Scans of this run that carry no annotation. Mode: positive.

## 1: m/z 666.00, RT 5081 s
225.043	186
233.174	575
239.094	140
285.009	184
291.215	125
313.198	103
331.209	115
355.070	135
359.028	999
360.028	227
367.270	124
389.250	383
447.293	431
495.265	205
496.267	167
505.334	342
563.376	334
621.418	354

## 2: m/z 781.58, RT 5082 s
215.164	165
233.175	999
234.177	144
291.216	287
309.226	151
313.197	137
367.269	186
389.250	425
393.297	439
413.267	287
447.292	636
505.334	617
509.453	194
563.375	610
621.417	688
679.463	531
737.503	705
738.508	181

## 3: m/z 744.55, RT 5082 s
233.175	877
285.009	458
291.217	230
299.061	999
300.062	539
301.059	422
355.070	401
359.028	549
360.028	387
361.026	275
389.251	290
447.292	456
505.333	355
563.377	397
621.418	484
679.461	462
737.501	477
738.504	267

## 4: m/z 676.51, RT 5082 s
215.164	79
233.174	999
234.177	165
247.205	203
251.185	110
260.137	78
291.230	197
309.227	112
349.258	105
367.268	141
389.252	177
425.309	79
447.295	201
505.337	227
525.350	83
563.377	265
621.419	232
676.503	108

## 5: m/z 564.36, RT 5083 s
172.094	157
173.078	69
175.133	89
177.112	162
282.279	80
310.310	74
389.805	94
405.822	97
407.816	668
413.266	132
423.832	156
425.827	992
426.834	70
443.838	248
463.806	149
479.822	124
481.816	999
482.818	79

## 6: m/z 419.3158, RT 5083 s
57.071	311
71.086	653
85.102	329
89.060	45
149.023	999
150.027	85

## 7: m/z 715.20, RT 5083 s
215.164	80
227.200	406
233.175	999
234.178	149
251.186	132
291.217	212
309.227	115
349.258	102
367.268	177
389.250	101
407.301	68
425.308	100
447.293	151
483.353	69
505.334	143
563.376	158
621.419	170
679.461	177

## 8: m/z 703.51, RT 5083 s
149.023	130
157.122	419
175.133	999
233.175	486
291.216	111
389.251	326
447.293	493
448.296	116
505.335	452
506.337	137
563.376	485
564.381	127
621.419	492
622.420	159
679.460	560
680.464	184
700.984	135
701.388	456

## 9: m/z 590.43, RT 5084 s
163.148	128
165.091	138
172.094	332
174.072	168
175.133	999
177.112	125
203.093	148
219.211	199
232.114	128
233.174	471
237.221	125
247.206	167
285.009	133
291.234	252
413.266	202
422.804	287
423.803	127
441.297	380

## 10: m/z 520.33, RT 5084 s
149.045	197
167.055	139
175.133	75
177.112	118
223.063	79
225.043	128
239.095	77
281.050	103
283.028	60
299.061	999
300.062	324
301.059	170
344.976	246
345.977	89
346.974	71
359.028	96
405.822	48
423.832	68

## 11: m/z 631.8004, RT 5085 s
133.086	308
149.023	399
157.122	504
175.133	999
227.200	165
233.174	513
247.206	193
291.230	204
377.804	173
413.265	318
422.803	918
423.804	306
447.293	187
467.799	160
485.812	187
505.335	214
563.378	150
621.420	202

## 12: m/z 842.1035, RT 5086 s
117.091	999
157.122	303
175.133	567
233.174	235
331.208	198
389.251	463
447.292	539
505.334	697
506.338	199
563.376	658
621.418	603
622.422	240
679.460	699
680.464	263
737.502	644
738.502	252
795.544	647
796.547	290

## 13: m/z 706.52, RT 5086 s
227.201	520
233.174	999
234.177	214
291.215	238
389.249	336
409.266	212
438.286	393
447.290	455
467.307	306
467.810	227
496.328	265
505.330	432
525.352	266
554.368	277
563.376	482
621.419	540
679.458	535
680.462	253

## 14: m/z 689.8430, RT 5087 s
149.023	196
157.122	365
159.138	91
174.072	61
175.133	999
176.136	89
227.201	118
233.175	428
234.178	64
291.215	94
389.251	106
447.290	157
505.336	147
563.375	197
621.419	141
679.459	225
680.465	77
687.465	111

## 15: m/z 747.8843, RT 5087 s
157.122	376
159.138	86
175.133	999
176.136	85
184.073	157
233.175	441
234.178	65
291.215	103
389.251	116
413.266	85
447.293	174
505.336	138
563.375	157
621.418	141
679.459	177
680.463	67
737.501	167
738.505	83

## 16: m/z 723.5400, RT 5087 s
233.175	999
234.178	140
291.212	162
309.227	146
313.199	118
331.210	131
367.269	199
389.251	380
425.311	130
438.286	124
447.292	520
467.310	133
505.335	480
563.377	478
564.383	123
621.418	523
679.461	524
680.459	153

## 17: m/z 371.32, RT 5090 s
111.044	170
129.055	240
147.065	45
268.978	121
285.009	999
286.009	253
287.007	156
299.061	81
355.069	203
356.070	72
357.068	47

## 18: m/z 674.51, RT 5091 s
215.164	88
227.200	999
228.204	195
233.174	871
234.178	110
251.184	93
283.262	124
291.216	213
309.227	85
349.258	78
367.267	109
389.248	75
425.311	95
447.290	96
505.334	116
563.377	123
621.419	169
671.959	135

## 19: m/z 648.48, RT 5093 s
203.092	122
227.200	198
231.114	145
232.113	128
233.174	999
234.177	128
251.184	158
291.216	242
347.177	150
367.268	145
389.250	125
425.735	129
426.797	168
441.291	351
447.292	254
505.332	234
563.379	219
621.419	226

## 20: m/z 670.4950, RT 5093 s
149.023	526
157.122	382
175.133	999
225.043	198
227.200	950
233.174	437
283.262	190
285.009	456
299.061	325
355.069	298
359.029	422
360.029	420
361.026	336
389.250	463
447.292	571
505.334	493
563.377	395
621.418	327

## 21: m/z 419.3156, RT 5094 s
57.071	297
71.086	620
85.102	319
89.060	52
121.065	46
149.023	999
150.027	95

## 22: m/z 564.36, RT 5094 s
172.094	170
173.078	76
177.112	155
301.140	63
389.806	95
403.785	90
405.822	106
407.816	621
413.265	244
414.269	99
418.812	54
423.832	142
425.827	981
443.838	277
463.804	115
479.822	134
481.816	999
482.818	64

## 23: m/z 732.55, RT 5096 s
233.174	999
234.178	115
251.185	102
291.217	242
309.227	126
349.260	97
367.269	113
389.250	117
407.300	71
425.311	110
447.293	136
505.334	150
563.375	186
621.418	167
679.459	204
680.462	69
729.999	268
730.503	136

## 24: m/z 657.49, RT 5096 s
215.163	108
227.200	257
233.175	999
234.178	136
251.186	114
283.263	100
291.216	247
309.227	198
367.268	177
389.251	170
425.311	118
441.298	111
447.291	274
505.334	303
563.378	227
621.418	264
622.420	95
655.360	115

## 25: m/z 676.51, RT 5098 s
193.144	54
215.165	70
227.200	45
233.175	999
234.179	166
247.206	205
251.185	70
291.217	213
291.229	189
309.227	230
349.259	115
367.268	176
389.252	119
425.312	42
447.292	173
505.334	208
563.376	162
621.417	182

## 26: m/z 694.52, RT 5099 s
215.164	115
227.201	101
233.175	999
234.178	105
251.185	177
268.100	99
291.217	266
309.226	158
311.294	127
367.269	243
389.249	174
413.265	98
425.311	135
447.292	204
505.334	266
563.375	159
621.419	189
679.457	170

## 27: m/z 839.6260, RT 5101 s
116.079	69
117.091	999
118.095	78
149.023	67
157.122	342
159.138	70
175.133	598
233.174	254
389.251	174
447.292	171
505.335	223
563.375	218
621.418	242
679.460	240
737.502	261
738.505	93
795.542	234
796.543	84

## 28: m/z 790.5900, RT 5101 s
233.174	999
234.178	141
283.262	97
291.216	231
309.279	108
367.269	115
389.250	131
447.290	147
505.334	121
521.455	185
537.485	112
563.377	154
621.417	185
679.459	192
737.502	218
787.538	97
788.044	473
788.548	282

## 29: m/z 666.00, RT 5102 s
225.043	141
233.174	608
239.095	142
285.009	175
291.216	126
299.062	126
331.209	138
355.070	122
359.028	999
360.028	208
367.268	134
389.250	353
447.293	438
495.265	269
496.268	200
505.334	454
563.376	413
621.418	324

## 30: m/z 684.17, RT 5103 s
225.042	213
233.175	999
285.009	473
291.216	255
299.061	260
355.069	504
356.070	180
359.028	870
360.027	257
389.250	361
447.293	505
496.266	201
505.336	460
563.377	443
564.380	193
621.418	460
679.460	466
681.463	237

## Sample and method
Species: Theonella swinhoei
MS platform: Q Exactive
Preparation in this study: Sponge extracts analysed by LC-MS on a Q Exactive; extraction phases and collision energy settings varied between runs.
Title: Theonella swinhoei (white chemotype)
